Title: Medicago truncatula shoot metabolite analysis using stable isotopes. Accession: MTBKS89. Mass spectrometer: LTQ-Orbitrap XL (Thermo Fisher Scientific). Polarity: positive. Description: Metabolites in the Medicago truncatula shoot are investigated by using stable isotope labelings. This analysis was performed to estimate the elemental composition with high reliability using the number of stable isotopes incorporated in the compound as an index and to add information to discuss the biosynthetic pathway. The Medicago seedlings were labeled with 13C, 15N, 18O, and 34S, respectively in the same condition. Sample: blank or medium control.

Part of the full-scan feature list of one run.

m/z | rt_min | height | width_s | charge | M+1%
577.031 | 21.91 | 8.5e3 | 22 | - | -
304.206 | 21.91 | 8.1e3 | 260 | - | -
123.092 | 21.95 | 9.8e3 | 17 | - | -
199.097 | 21.99 | 1.4e4 | 13 | - | -
236.149 | 21.99 | 9.8e3 | 24 | - | -
181.122 | 21.99 | 8.4e3 | 100 | - | -
281.136 | 21.99 | 7.7e3 | 13 | - | -
372.259 | 22.02 | 1.7e4 | 20 | - | -
212.148 | 22.02 | 1.5e4 | 8 | - | -
188.615 | 22.02 | 1.2e4 | 39 | - | -
577.096 | 22.02 | 1.1e4 | 13 | - | -
127.075 | 22.02 | 7.8e3 | 43 | - | -
382.260 | 22.05 | 2.9e4 | 8 | - | -
447.332 | 22.05 | 1.3e4 | 59 | - | -
188.631 | 22.05 | 1.3e4 | 43 | - | -
188.641 | 22.05 | 1.1e4 | 42 | - | -
577.327 | 22.05 | 1.1e4 | 15 | - | -
577.358 | 22.05 | 1.0e4 | 24 | - | -
188.611 | 22.05 | 9.9e3 | 41 | - | -
801.088 | 22.05 | 9.3e3 | 136 | - | -
113.096 | 22.05 | 9.2e3 | 52 | - | -
268.206 | 22.05 | 8.1e3 | 101 | - | -
245.138 | 22.09 | 1.9e4 | 22 | - | -
294.222 | 22.09 | 1.4e4 | 524 | - | -
188.628 | 22.09 | 1.3e4 | 53 | - | -
188.620 | 22.09 | 1.1e4 | 46 | - | -
272.151 | 22.09 | 1.1e4 | 55 | - | -
262.165 | 22.12 | 3.3e4 | 15 | - | -
137.071 | 22.12 | 3.2e4 | 11 | - | -
577.261 | 22.12 | 9.2e3 | 29 | - | -
577.276 | 22.12 | 9.1e3 | 17 | - | -
267.120 | 22.16 | 1.6e4 | 27 | - | -
231.159 | 22.16 | 8.2e3 | 33 | - | -
267.268 | 22.16 | 7.8e3 | 40 | - | -
298.155 | 22.20 | 1.1e4 | 14 | - | -
171.102 | 22.20 | 9.8e3 | 76 | - | -
158.096 | 22.20 | 8.9e3 | 205 | - | -
243.122 | 22.20 | 8.4e3 | 11 | - | -
215.110 | 22.24 | 9.1e3 | 114 | - | -
195.084 | 22.24 | 8.0e3 | 43 | - | -
136.022 | 22.28 | 7.7e3 | 74 | - | -
330.204 | 22.32 | 7.6e3 | 29 | - | -
340.260 | 22.40 | 2.9e4 | 12 | - | -
318.191 | 22.40 | 2.0e4 | 21 | - | -
253.141 | 22.40 | 1.9e4 | 19 | - | -
273.133 | 22.40 | 1.1e4 | 26 | - | -
416.249 | 22.40 | 9.0e3 | 9 | - | -
577.172 | 22.40 | 7.7e3 | 30 | - | -
188.625 | 22.40 | 7.7e3 | 33 | - | -
295.115 | 22.44 | 1.5e4 | 24 | - | -
169.122 | 22.44 | 8.7e3 | 398 | - | -
233.186 | 22.48 | 2.5e4 | 9 | - | -
577.229 | 22.48 | 1.1e4 | 19 | - | -
332.207 | 22.48 | 8.1e3 | 35 | - | -
577.137 | 22.51 | 9.8e3 | 38 | - | -
284.147 | 22.59 | 1.8e4 | 720 | - | -
276.175 | 22.59 | 1.7e4 | 717 | - | -
416.286 | 22.59 | 9.1e3 | 17 | - | -
303.178 | 22.63 | 7.9e3 | 38 | - | -
356.883 | 22.68 | 8.5e3 | 181 | - | -
577.332 | 22.76 | 7.8e3 | 24 | - | -
269.136 | 22.80 | 2.3e4 | 15 | - | -
416.374 | 22.80 | 1.6e4 | 195 | - | -
247.154 | 22.80 | 1.3e4 | 15 | - | -
296.237 | 22.84 | 8.2e3 | 489 | - | -
169.086 | 22.88 | 1.8e4 | 180 | - | -
260.149 | 22.92 | 1.1e4 | 43 | - | -
118.123 | 22.92 | 8.9e3 | 139 | - | -
248.143 | 22.96 | 1.5e4 | 457 | - | -
460.275 | 23.00 | 1.3e4 | 10 | - | -
577.263 | 23.00 | 1.0e4 | 15 | - | -
195.082 | 23.04 | 8.1e3 | 12 | - | -
195.083 | 23.04 | 8.0e3 | 43 | - | -
102.033 | 23.08 | 1.1e4 | 26 | - | -
187.097 | 23.08 | 9.1e3 | 76 | - | -
696.438 | 23.12 | 2.2e4 | 8 | - | -
272.151 | 23.12 | 8.5e3 | 51 | - | -
453.326 | 23.15 | 2.5e4 | 8 | - | -
188.639 | 23.15 | 1.1e4 | 21 | - | -
197.128 | 23.15 | 1.0e4 | 165 | - | -
255.159 | 23.15 | 9.8e3 | 68 | - | -
188.642 | 23.15 | 9.7e3 | 19 | - | -
577.374 | 23.15 | 9.7e3 | 100 | - | -
465.362 | 23.15 | 7.7e3 | 221 | - | -
526.433 | 23.18 | 2.8e4 | 10 | - | -
484.386 | 23.18 | 2.1e4 | 8 | - | -
113.336 | 23.18 | 1.9e4 | 10 | - | -
491.300 | 23.18 | 1.9e4 | 8 | - | -
454.356 | 23.18 | 1.7e4 | 8 | - | -
554.287 | 23.18 | 1.6e4 | 8 | - | -
185.006 | 23.18 | 1.1e4 | 17 | - | -
249.157 | 23.18 | 9.3e3 | 10 | - | -
229.125 | 23.18 | 8.6e3 | 151 | - | -
188.645 | 23.18 | 8.5e3 | 48 | - | -
188.647 | 23.18 | 8.4e3 | 58 | - | -
118.831 | 23.18 | 8.0e3 | 8 | - | -
453.364 | 23.21 | 1.9e4 | 10 | - | -
188.632 | 23.21 | 1.1e4 | 91 | - | -
188.620 | 23.21 | 9.9e3 | 58 | - | -
188.631 | 23.21 | 9.7e3 | 249 | - | -
